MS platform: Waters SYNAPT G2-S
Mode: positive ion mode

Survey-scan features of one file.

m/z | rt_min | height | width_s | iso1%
169.020 | 0.16 | 2.4e2 | 9 | -
200.090 | 0.16 | 2.0e2 | 7 | -
234.077 | 0.17 | 2.2e2 | 9 | -
181.980 | 0.17 | 2.1e2 | 9 | -
391.184 | 0.21 | 2.1e2 | 10 | -
210.949 | 0.21 | 2.0e2 | 11 | -
284.111 | 0.21 | 2.0e2 | 6 | -
216.128 | 0.23 | 2.5e2 | 6 | -
214.040 | 0.23 | 2.5e2 | 9 | -
102.971 | 0.23 | 2.2e2 | 8 | -
245.136 | 0.23 | 2.1e2 | 8 | -
125.987 | 0.24 | 3.3e2 | 8 | -
139.097 | 0.24 | 1.9e2 | 7 | -
152.979 | 0.24 | 1.9e2 | 9 | -
439.197 | 0.33 | 1.0e3 | 15 | -
128.951 | 0.36 | 3.9e3 | 14 | -
375.799 | 0.36 | 2.2e3 | 13 | -
375.493 | 0.36 | 1.3e3 | 5 | -
391.066 | 0.38 | 3.6e4 | 15 | 18
113.964 | 0.38 | 2.6e4 | 9 | -
453.036 | 0.38 | 1.8e4 | 6 | 21
239.118 | 0.38 | 1.2e4 | 7 | 19
131.930 | 0.38 | 1.0e4 | 9 | -
287.062 | 0.38 | 8.4e3 | 8 | 18
131.974 | 0.38 | 7.9e3 | 9 | -
307.105 | 0.38 | 7.4e3 | 9 | 23
335.100 | 0.38 | 6.3e3 | 8 | 25
373.076 | 0.38 | 6.1e3 | 10 | -
761.134 | 0.38 | 6.0e3 | 7 | 44
481.134 | 0.38 | 6.0e3 | 10 | 25
96.044 | 0.38 | 5.2e3 | 8 | -
353.602 | 0.38 | 5.2e3 | 5 | 73
759.133 | 0.38 | 5.1e3 | 4 | -
437.063 | 0.38 | 5.1e3 | 8 | -
311.681 | 0.38 | 4.9e3 | 8 | -
353.389 | 0.38 | 4.7e3 | 9 | -
141.051 | 0.38 | 4.5e3 | 7 | -
72.937 | 0.38 | 4.4e3 | 9 | -
139.988 | 0.38 | 4.2e3 | 7 | -
375.702 | 0.38 | 4.2e3 | 8 | -
311.638 | 0.38 | 4.2e3 | 10 | -
149.940 | 0.38 | 4.1e3 | 10 | -
311.806 | 0.38 | 4.1e3 | 7 | -
202.047 | 0.38 | 4.0e3 | 8 | -
311.542 | 0.38 | 4.0e3 | 7 | -
415.211 | 0.38 | 3.9e3 | 8 | 27
353.694 | 0.38 | 3.7e3 | 11 | -
291.195 | 0.38 | 3.6e3 | 8 | -
105.045 | 0.38 | 3.5e3 | 8 | -
311.612 | 0.38 | 3.5e3 | 8 | -
521.022 | 0.38 | 3.4e3 | 6 | -
246.862 | 0.38 | 3.3e3 | 6 | -
380.070 | 0.38 | 3.0e3 | 5 | -
386.136 | 0.38 | 2.9e3 | 8 | -
311.599 | 0.38 | 2.9e3 | 8 | -
311.454 | 0.38 | 2.7e3 | 7 | -
291.073 | 0.38 | 2.7e3 | 8 | -
383.568 | 0.38 | 2.7e3 | 7 | 59
141.958 | 0.38 | 2.5e3 | 7 | -
375.924 | 0.38 | 2.2e3 | 6 | -
262.939 | 0.38 | 2.2e3 | 4 | -
393.220 | 0.38 | 2.1e3 | 7 | -
179.064 | 0.38 | 2.1e3 | 10 | -
146.060 | 0.38 | 2.1e3 | 8 | -
595.219 | 0.38 | 2.0e3 | 9 | -
288.289 | 0.38 | 1.9e3 | 8 | -
430.389 | 0.38 | 1.9e3 | 10 | -
339.095 | 0.38 | 1.8e3 | 8 | -
555.135 | 0.38 | 1.8e3 | 7 | -
311.392 | 0.38 | 1.8e3 | 13 | -
507.189 | 0.38 | 1.8e3 | 9 | -
142.065 | 0.38 | 1.8e3 | 8 | -
269.072 | 0.38 | 1.8e3 | 9 | -
619.200 | 0.38 | 1.7e3 | 10 | -
172.956 | 0.38 | 1.6e3 | 8 | -
375.443 | 0.38 | 1.6e3 | 6 | -
90.903 | 0.38 | 1.5e3 | 9 | -
141.983 | 0.38 | 1.5e3 | 9 | -
154.990 | 0.38 | 1.5e3 | 10 | -
384.567 | 0.38 | 1.5e3 | 4 | -
598.102 | 0.38 | 1.4e3 | 9 | -
245.053 | 0.38 | 1.4e3 | 5 | -
330.277 | 0.38 | 1.4e3 | 10 | -
441.142 | 0.38 | 1.3e3 | 5 | -
115.964 | 0.38 | 1.3e3 | 10 | -
354.055 | 0.38 | 1.3e3 | 6 | -
505.096 | 0.38 | 1.3e3 | 8 | -
127.979 | 0.38 | 1.3e3 | 8 | -
209.116 | 0.38 | 1.2e3 | 8 | -
375.721 | 0.38 | 1.2e3 | 10 | -
155.974 | 0.38 | 1.2e3 | 14 | -
354.887 | 0.38 | 1.1e3 | 8 | -
221.117 | 0.38 | 1.0e3 | 8 | -
235.169 | 0.38 | 1.0e3 | 14 | -
421.230 | 0.38 | 1.0e3 | 16 | -
353.111 | 0.40 | 1.0e7 | 8 | 19
311.100 | 0.40 | 7.9e6 | 8 | 15
375.092 | 0.40 | 4.2e6 | 10 | 16
271.088 | 0.40 | 6.2e5 | 7 | 13
293.089 | 0.40 | 1.7e5 | 7 | 14
282.073 | 0.40 | 7.7e4 | 7 | 13
169.046 | 0.40 | 6.2e4 | 8 | 8
315.193 | 0.40 | 5.9e4 | 9 | 19
349.079 | 0.40 | 5.0e4 | 8 | 18
159.041 | 0.40 | 4.9e4 | 7 | 9
189.052 | 0.40 | 4.4e4 | 7 | 8
149.040 | 0.40 | 4.1e4 | 8 | 9
307.069 | 0.40 | 3.9e4 | 8 | 18
351.095 | 0.40 | 2.4e4 | 8 | 22
124.039 | 0.40 | 1.8e4 | 8 | -
291.093 | 0.40 | 1.6e4 | 7 | 17
431.082 | 0.40 | 1.4e4 | 10 | 20
147.044 | 0.40 | 1.3e4 | 7 | 11
359.119 | 0.40 | 1.2e4 | 10 | 23
549.199 | 0.40 | 1.2e4 | 8 | 33
304.055 | 0.40 | 1.2e4 | 9 | -
371.061 | 0.40 | 1.2e4 | 10 | 22
106.029 | 0.40 | 1.1e4 | 8 | -
353.794 | 0.40 | 1.1e4 | 6 | 18
166.066 | 0.40 | 1.1e4 | 8 | 12
312.326 | 0.40 | 1.1e4 | 9 | 24
167.050 | 0.40 | 9.7e3 | 7 | -
353.553 | 0.40 | 8.5e3 | 9 | 82
309.084 | 0.40 | 8.4e3 | 8 | -
577.190 | 0.40 | 8.4e3 | 8 | 29
581.241 | 0.40 | 8.0e3 | 8 | 39
255.113 | 0.40 | 7.8e3 | 7 | 19
353.763 | 0.40 | 7.8e3 | 8 | -
277.180 | 0.40 | 7.6e3 | 8 | 19
305.054 | 0.40 | 7.3e3 | 8 | -
393.136 | 0.40 | 6.9e3 | 7 | 29
353.834 | 0.40 | 6.8e3 | 7 | -
459.152 | 0.40 | 6.5e3 | 8 | 32
308.294 | 0.40 | 6.5e3 | 8 | 30
284.294 | 0.40 | 6.4e3 | 8 | 21
505.210 | 0.40 | 6.3e3 | 8 | 34
123.055 | 0.40 | 6.3e3 | 8 | -
311.746 | 0.40 | 6.1e3 | 10 | 40
491.194 | 0.40 | 6.1e3 | 8 | 33
380.224 | 0.40 | 6.0e3 | 7 | 33
311.685 | 0.40 | 6.0e3 | 9 | -
311.671 | 0.40 | 5.3e3 | 9 | 54
167.993 | 0.40 | 5.1e3 | 7 | -
354.087 | 0.40 | 4.9e3 | 8 | -
443.007 | 0.40 | 4.9e3 | 7 | -
795.110 | 0.40 | 4.8e3 | 7 | 43
311.731 | 0.40 | 4.8e3 | 5 | -
353.618 | 0.40 | 4.7e3 | 7 | -
353.584 | 0.40 | 4.7e3 | 8 | 54
352.193 | 0.40 | 4.7e3 | 7 | -
333.104 | 0.40 | 4.4e3 | 7 | -
525.201 | 0.40 | 4.4e3 | 9 | 38
219.174 | 0.40 | 4.3e3 | 10 | -
311.516 | 0.40 | 4.3e3 | 8 | -
599.171 | 0.40 | 4.3e3 | 10 | 30
311.561 | 0.40 | 4.1e3 | 9 | -
353.528 | 0.40 | 4.1e3 | 10 | -
347.183 | 0.40 | 4.1e3 | 8 | -
231.063 | 0.40 | 4.1e3 | 8 | -
513.175 | 0.40 | 4.0e3 | 9 | 43
133.927 | 0.40 | 4.0e3 | 10 | -
406.046 | 0.40 | 3.5e3 | 5 | -
353.901 | 0.40 | 3.5e3 | 9 | -
505.173 | 0.40 | 3.5e3 | 8 | -
365.019 | 0.40 | 3.4e3 | 4 | -
383.107 | 0.40 | 3.4e3 | 7 | -
318.927 | 0.40 | 3.4e3 | 9 | -
556.124 | 0.40 | 3.4e3 | 5 | -
311.511 | 0.40 | 3.3e3 | 10 | -
338.342 | 0.40 | 3.1e3 | 12 | -
311.464 | 0.40 | 3.1e3 | 7 | 78
297.084 | 0.40 | 3.1e3 | 8 | -
135.055 | 0.40 | 3.0e3 | 7 | -
354.142 | 0.40 | 2.9e3 | 7 | -
116.972 | 0.40 | 2.8e3 | 9 | -
311.488 | 0.40 | 2.8e3 | 10 | -
489.177 | 0.40 | 2.8e3 | 8 | -
353.448 | 0.40 | 2.7e3 | 13 | -
209.061 | 0.40 | 2.7e3 | 9 | -
331.187 | 0.40 | 2.6e3 | 8 | -
373.046 | 0.40 | 2.6e3 | 8 | -
408.118 | 0.40 | 2.5e3 | 9 | -
377.163 | 0.40 | 2.4e3 | 8 | -
475.018 | 0.40 | 2.4e3 | 6 | -
292.202 | 0.40 | 2.4e3 | 8 | -
339.197 | 0.40 | 2.4e3 | 5 | -
119.060 | 0.40 | 2.4e3 | 7 | -
311.426 | 0.40 | 2.4e3 | 12 | -
203.106 | 0.40 | 2.4e3 | 9 | -
473.168 | 0.40 | 2.4e3 | 8 | -
421.251 | 0.40 | 2.3e3 | 8 | -
300.992 | 0.40 | 2.2e3 | 8 | -
177.088 | 0.40 | 2.2e3 | 9 | -
483.114 | 0.40 | 2.2e3 | 7 | -
439.126 | 0.40 | 2.2e3 | 7 | -
597.235 | 0.40 | 2.1e3 | 10 | -
375.865 | 0.40 | 2.1e3 | 15 | -
121.045 | 0.40 | 2.0e3 | 6 | -
236.834 | 0.40 | 1.9e3 | 8 | -
353.675 | 0.40 | 1.9e3 | 9 | -
